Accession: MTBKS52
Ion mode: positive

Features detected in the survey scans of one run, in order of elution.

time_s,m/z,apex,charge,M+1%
900,558.510,1.2e1,-,-
900,111.967,1.2e1,-,-
900,589.548,1.0e1,-,-
901,314.277,4.1e1,-,-
901,674.677,1.7e1,-,-
901,583.598,1.2e1,-,-
901,504.462,1.2e1,-,-
901,552.557,3.7e1,-,-
901,508.488,3.4e1,-,-
901,576.560,2.5e1,-,-
901,413.268,2.0e1,-,-
901,113.517,1.8e1,-,-
901,621.611,1.7e1,-,-
901,609.625,1.6e1,-,-
901,498.500,1.5e1,-,-
901,507.468,1.3e1,-,-
901,519.480,1.2e1,-,-
901,702.693,1.2e1,-,-
901,125.976,1.1e1,-,-
901,229.145,1.1e1,-,-
902,467.286,3.4e1,-,-
902,559.382,2.6e1,-,-
902,117.964,2.4e1,-,-
902,616.593,2.0e1,-,-
902,567.573,1.5e1,-,-
902,112.971,1.3e1,-,-
902,555.570,1.2e1,-,-
902,138.982,2.6e1,-,-
902,574.538,2.4e1,-,-
902,572.529,1.9e1,-,-
902,556.496,1.9e1,-,-
902,644.611,1.9e1,-,-
902,146.985,1.6e1,-,-
902,109.520,1.4e1,-,-
902,369.262,1.2e1,-,-
902,545.210,1.1e1,-,-
902,685.157,1.1e1,-,-
903,552.547,4.3e1,-,-
903,562.547,3.4e1,-,-
903,506.274,1.6e1,-,-
